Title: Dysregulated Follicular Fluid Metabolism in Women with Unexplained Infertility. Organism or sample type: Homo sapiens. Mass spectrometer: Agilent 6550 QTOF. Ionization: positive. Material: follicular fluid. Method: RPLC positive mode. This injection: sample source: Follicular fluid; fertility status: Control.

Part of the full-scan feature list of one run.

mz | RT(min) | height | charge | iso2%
782.974 | 9.29 | 1.7e3 | - | -
352.316 | 9.33 | 1.3e4 | 1 | -
614.473 | 9.33 | 9.8e3 | 1 | -
339.284 | 9.33 | 8.2e3 | - | -
560.304 | 9.33 | 6.9e3 | - | -
335.288 | 9.33 | 6.5e3 | - | -
305.243 | 9.33 | 6.0e3 | - | -
570.256 | 9.33 | 5.6e3 | - | -
592.330 | 9.33 | 5.2e3 | - | -
541.327 | 9.33 | 4.9e3 | - | -
580.285 | 9.33 | 4.2e3 | - | -
247.238 | 9.33 | 4.2e3 | - | -
489.221 | 9.33 | 4.1e3 | - | -
255.207 | 9.33 | 4.1e3 | - | -
349.268 | 9.33 | 4.1e3 | - | -
414.349 | 9.33 | 3.8e3 | - | -
603.285 | 9.33 | 3.7e3 | - | -
331.277 | 9.33 | 3.7e3 | - | -
846.473 | 9.33 | 3.6e3 | - | -
727.450 | 9.33 | 3.4e3 | - | -
501.369 | 9.33 | 3.4e3 | - | -
732.536 | 9.33 | 3.1e3 | - | -
255.226 | 9.33 | 3.0e3 | - | -
790.542 | 9.33 | 2.9e3 | - | -
771.475 | 9.33 | 2.8e3 | - | -
377.262 | 9.33 | 2.7e3 | - | -
159.114 | 9.33 | 2.7e3 | - | -
666.329 | 9.33 | 2.6e3 | - | -
297.217 | 9.38 | 1.2e4 | - | -
379.280 | 9.38 | 1.1e4 | - | -
395.291 | 9.38 | 7.4e3 | 1 | -
658.498 | 9.38 | 7.4e3 | 1 | -
265.248 | 9.38 | 7.3e3 | - | -
266.280 | 9.38 | 6.2e3 | - | -
492.339 | 9.38 | 5.9e3 | - | -
594.345 | 9.38 | 5.4e3 | - | -
331.257 | 9.38 | 5.4e3 | - | -
329.243 | 9.38 | 5.2e3 | - | -
357.289 | 9.38 | 4.6e3 | - | -
415.275 | 9.38 | 4.4e3 | - | -
818.445 | 9.38 | 4.1e3 | - | -
576.272 | 9.38 | 4.0e3 | - | -
298.342 | 9.38 | 3.6e3 | - | -
485.314 | 9.38 | 3.6e3 | - | -
493.342 | 9.38 | 3.4e3 | - | -
824.463 | 9.38 | 2.6e3 | - | -
368.276 | 9.38 | 2.5e3 | - | -
121.099 | 9.38 | 2.4e3 | - | -
119.047 | 9.38 | 2.3e3 | - | -
736.418 | 9.38 | 2.3e3 | - | -
324.212 | 9.38 | 2.2e3 | - | -
331.221 | 9.44 | 1.4e4 | 1 | -
465.351 | 9.44 | 1.1e4 | - | -
653.291 | 9.44 | 1.0e4 | 1 | -
301.136 | 9.44 | 1.0e4 | - | -
425.299 | 9.44 | 9.2e3 | 1 | -
750.432 | 9.44 | 8.4e3 | 1 | 33
504.300 | 9.44 | 8.3e3 | - | -
407.309 | 9.44 | 8.3e3 | 1 | -
354.331 | 9.44 | 8.1e3 | - | -
464.308 | 9.44 | 7.6e3 | - | -
429.326 | 9.44 | 7.6e3 | - | -
309.285 | 9.44 | 7.2e3 | - | -
255.080 | 9.44 | 7.1e3 | - | -
722.402 | 9.44 | 6.7e3 | 1 | -
437.187 | 9.44 | 6.1e3 | - | -
598.448 | 9.44 | 6.0e3 | - | -
702.523 | 9.44 | 5.7e3 | 1 | -
441.364 | 9.44 | 5.5e3 | - | -
485.358 | 9.44 | 5.1e3 | - | -
375.285 | 9.44 | 4.7e3 | - | -
107.044 | 9.44 | 4.7e3 | - | -
433.324 | 9.44 | 4.6e3 | - | -
369.327 | 9.44 | 3.9e3 | - | -
403.314 | 9.44 | 3.9e3 | - | -
393.295 | 9.44 | 3.8e3 | - | -
254.280 | 9.44 | 3.8e3 | - | -
394.327 | 9.44 | 3.7e3 | - | -
596.363 | 9.44 | 3.7e3 | - | -
313.211 | 9.44 | 3.7e3 | - | -
375.319 | 9.44 | 3.7e3 | - | -
249.180 | 9.44 | 3.6e3 | - | -
411.324 | 9.44 | 3.5e3 | - | -
468.375 | 9.44 | 3.4e3 | - | -
623.246 | 9.44 | 3.4e3 | - | -
670.320 | 9.44 | 3.3e3 | - | -
314.337 | 9.44 | 3.3e3 | - | -
307.258 | 9.44 | 3.3e3 | - | -
442.368 | 9.44 | 3.1e3 | - | -
328.315 | 9.44 | 3.0e3 | - | -
402.385 | 9.44 | 2.8e3 | - | -
727.357 | 9.44 | 2.7e3 | - | -
354.066 | 9.44 | 2.6e3 | - | -
136.062 | 9.44 | 2.6e3 | - | -
279.206 | 9.44 | 2.5e3 | - | -
389.298 | 9.44 | 2.5e3 | - | -
437.311 | 9.44 | 2.4e3 | - | -
815.502 | 9.44 | 2.3e3 | - | -
502.437 | 9.44 | 2.3e3 | - | -
777.485 | 9.44 | 2.2e3 | - | -
